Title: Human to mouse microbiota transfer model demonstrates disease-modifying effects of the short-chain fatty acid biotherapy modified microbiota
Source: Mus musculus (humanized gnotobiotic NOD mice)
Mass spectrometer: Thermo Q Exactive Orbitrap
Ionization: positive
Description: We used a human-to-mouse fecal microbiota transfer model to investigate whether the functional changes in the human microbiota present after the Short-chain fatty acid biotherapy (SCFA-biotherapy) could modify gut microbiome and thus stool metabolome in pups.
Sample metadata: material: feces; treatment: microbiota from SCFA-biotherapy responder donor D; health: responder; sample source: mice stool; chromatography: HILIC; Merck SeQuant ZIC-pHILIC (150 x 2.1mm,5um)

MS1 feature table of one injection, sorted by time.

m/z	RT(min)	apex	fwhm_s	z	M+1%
330.183	9.18	1.3e6	35	-	-
317.170	9.18	1.2e6	25	-	-
278.114	9.18	1.1e6	25	-	-
236.078	9.19	4.6e6	17	-	-
232.088	9.19	1.2e6	18	-	-
388.259	9.19	1.2e6	37	-	-
364.153	9.19	9.9e5	12	-	-
140.071	9.21	2.9e6	24	-	-
159.077	9.23	2.2e6	16	-	-
433.113	9.23	1.5e6	16	-	-
263.103	9.23	1.2e6	42	-	-
243.118	9.23	1.2e6	53	-	-
186.124	9.23	1.0e6	19	-	-
208.118	9.24	5.1e6	16	-	-
218.139	9.24	2.2e6	15	-	-
374.237	9.24	1.5e6	66	-	-
556.166	9.24	1.5e6	15	-	-
220.108	9.24	1.2e6	35	-	-
318.182	9.24	1.1e6	27	-	-
251.140	9.24	1.0e6	11	-	-
254.139	9.26	4.5e6	21	-	-
338.172	9.26	4.0e6	11	-	-
216.070	9.26	2.9e6	15	-	-
293.186	9.26	2.5e6	19	-	-
336.192	9.26	1.9e6	24	-	-
330.154	9.26	1.2e6	13	-	-
568.801	9.26	1.0e6	15	-	-
184.061	9.27	3.4e6	16	-	-
308.136	9.27	2.6e6	31	-	-
286.107	9.27	1.2e6	15	-	-
177.033	9.27	1.2e6	12	-	-
366.213	9.27	1.0e6	14	-	-
232.061	9.27	1.0e6	12	-	-
368.134	9.27	1.0e6	21	-	-
280.203	9.27	9.6e5	18	-	-
99.044	9.29	3.0e6	22	-	-
322.144	9.29	2.4e6	17	-	-
269.150	9.29	2.2e6	18	-	-
241.071	9.29	1.4e6	25	-	-
257.150	9.30	2.9e6	15	-	-
219.098	9.30	1.5e6	59	-	-
142.050	9.30	1.1e6	19	-	-
137.058	9.30	9.7e5	16	-	-
375.176	9.30	9.7e5	49	-	-
154.087	9.32	4.4e6	15	-	-
379.172	9.32	2.2e6	44	-	-
138.043	9.32	2.1e6	14	-	-
179.082	9.32	1.5e6	22	-	-
291.108	9.32	1.5e6	30	-	-
489.171	9.32	1.3e6	9	-	-
505.180	9.32	1.0e6	8	-	-
326.123	9.33	4.4e6	47	-	-
218.093	9.33	1.8e6	15	-	-
406.209	9.33	1.7e6	24	-	-
455.117	9.33	1.6e6	23	-	-
175.108	9.33	1.5e6	27	-	-
303.135	9.33	1.4e6	25	-	-
262.081	9.33	1.2e6	15	-	-
367.149	9.33	1.1e6	26	-	-
276.159	9.35	2.7e6	14	-	-
282.120	9.35	1.7e6	34	-	-
451.166	9.35	1.5e6	18	-	-
523.227	9.35	1.2e6	18	-	-
320.161	9.35	1.2e6	22	-	-
245.139	9.35	1.2e6	14	-	-
409.172	9.36	2.8e6	17	-	-
111.044	9.36	2.4e6	54	-	-
293.111	9.36	2.2e6	23	-	-
168.033	9.36	2.2e6	15	-	-
243.106	9.36	1.2e6	18	-	-
334.129	9.36	1.2e6	25	-	-
208.064	9.38	5.2e6	42	-	-
172.108	9.38	3.4e6	15	-	-
162.077	9.38	3.3e6	43	-	-
254.114	9.38	2.1e6	12	-	-
329.183	9.38	2.0e6	24	-	-
110.060	9.38	1.6e6	25	-	-
126.022	9.38	1.5e6	16	-	-
188.038	9.38	1.4e6	13	-	-
621.143	9.38	1.2e6	42	-	-
412.162	9.38	1.1e6	11	-	-
326.157	9.38	1.1e6	19	-	-
364.187	9.38	1.1e6	16	-	-
137.059	9.38	9.7e5	9	-	-
269.097	9.39	3.0e6	15	-	-
247.116	9.39	2.0e6	15	-	-
252.108	9.39	1.5e6	31	-	-
400.160	9.39	1.2e6	36	-	-
382.207	9.39	9.9e5	15	-	-
231.134	9.41	2.2e6	42	-	-
379.296	9.41	1.8e6	88	-	-
189.096	9.41	1.3e6	27	-	-
198.113	9.41	1.3e6	31	-	-
278.103	9.41	1.1e6	53	-	-
169.061	9.41	1.1e6	33	-	-
350.208	9.41	9.9e5	37	-	-
262.165	9.42	4.4e6	16	1	20
334.093	9.42	2.3e6	16	-	-
175.083	9.42	2.1e6	10	-	-
267.121	9.42	1.9e6	12	-	-
264.110	9.42	1.7e6	51	-	-
227.128	9.42	1.5e6	20	-	-
350.144	9.42	1.1e6	55	-	-
241.155	9.44	3.7e6	16	-	-
396.192	9.44	1.8e6	23	-	-
113.035	9.44	1.6e6	15	-	-
295.128	9.45	4.0e6	47	-	-
342.154	9.45	3.7e6	21	-	-
225.124	9.45	3.4e6	18	-	-
237.049	9.45	1.3e6	22	-	-
384.178	9.45	1.0e6	15	-	-
397.196	9.45	9.6e5	20	-	-
274.149	9.47	2.3e6	17	-	-
186.113	9.47	2.1e6	16	-	-
295.104	9.47	1.9e6	15	-	-
209.118	9.47	1.5e6	22	-	-
232.093	9.47	1.5e6	14	-	-
324.144	9.48	2.4e6	32	-	-
347.158	9.48	1.4e6	27	-	-
277.086	9.48	9.8e5	18	-	-
216.135	9.50	4.8e6	18	-	-
224.103	9.50	2.7e6	18	-	-
308.114	9.50	1.6e6	53	-	-
197.056	9.50	1.3e6	14	-	-
112.039	9.51	4.4e6	13	-	-
355.186	9.51	3.4e6	19	-	-
394.162	9.51	1.7e6	16	-	-
100.076	9.51	1.6e6	19	-	-
209.054	9.51	1.3e6	10	-	-
196.083	9.51	1.2e6	15	-	-
152.071	9.53	4.2e6	19	-	-
233.113	9.53	1.8e6	12	-	-
345.166	9.53	1.6e6	70	-	-
386.144	9.53	1.3e6	91	-	-
233.066	9.53	1.1e6	11	-	-
245.150	9.54	1.7e6	17	-	-
481.303	9.54	1.5e6	16	1	46
247.082	9.54	1.4e6	28	-	-
315.105	9.54	1.4e6	43	-	-
374.206	9.54	1.4e6	38	-	-
286.092	9.54	1.4e6	61	-	-
141.114	9.54	1.2e6	122	-	-
206.139	9.54	1.0e6	30	-	-
314.122	9.56	3.1e6	77	-	-
244.082	9.56	1.7e6	44	-	-
250.094	9.56	1.4e6	23	-	-
355.150	9.56	1.2e6	35	-	-
387.176	9.57	3.5e6	31	-	-
214.119	9.57	2.5e6	41	-	-
164.038	9.57	1.5e6	17	-	-
295.185	9.57	1.5e6	15	-	-
390.187	9.57	1.3e6	22	-	-
264.145	9.59	1.6e6	43	-	-
241.082	9.59	1.1e6	35	-	-
247.154	9.59	1.0e6	13	-	-
436.184	9.60	2.1e6	19	-	-
166.050	9.60	1.4e6	45	-	-
288.125	9.60	1.1e6	43	-	-
310.150	9.62	1.6e6	23	-	-
235.108	9.62	1.3e6	41	-	-
167.082	9.62	1.1e6	15	-	-
587.181	9.62	9.7e5	24	-	-
333.116	9.63	2.5e6	29	-	-
205.119	9.63	2.4e6	27	-	-
320.197	9.63	1.5e6	25	-	-
111.021	9.63	1.1e6	25	-	-
348.145	9.63	9.8e5	8	-	-
309.145	9.65	3.2e6	19	-	-
254.124	9.65	2.0e6	35	-	-
221.103	9.65	1.0e6	52	-	-
299.160	9.67	1.6e6	36	-	-
120.066	9.67	1.5e6	25	-	-
362.181	9.67	1.1e6	15	-	-
275.102	9.67	9.8e5	11	-	-
270.133	9.68	3.6e6	74	-	-
266.114	9.68	1.6e6	21	-	-
100.039	9.68	1.3e6	15	-	-
247.108	9.70	4.9e6	17	-	-
238.071	9.70	2.0e6	17	-	-
177.066	9.70	1.7e6	17	-	-
178.108	9.70	1.4e6	39	-	-
341.133	9.70	1.4e6	46	-	-
238.083	9.71	3.7e6	19	-	-
210.113	9.71	2.5e6	31	-	-
319.150	9.71	1.9e6	48	-	-
370.163	9.71	1.3e6	21	-	-
278.064	9.71	1.2e6	20	-	-
217.072	9.73	1.8e6	22	-	-
377.135	9.73	1.5e6	19	-	-
250.108	9.73	1.1e6	23	-	-
338.145	9.74	1.7e6	34	-	-
344.183	9.74	1.6e6	28	-	-
202.072	9.74	1.5e6	53	-	-
330.214	9.76	1.7e6	16	-	-
134.081	9.76	1.3e6	19	-	-
212.140	9.76	1.2e6	18	-	-
525.268	9.76	1.0e6	31	-	-
586.177	9.77	2.8e6	36	-	-
203.103	9.77	2.3e6	21	-	-
373.161	9.77	9.9e5	29	-	-
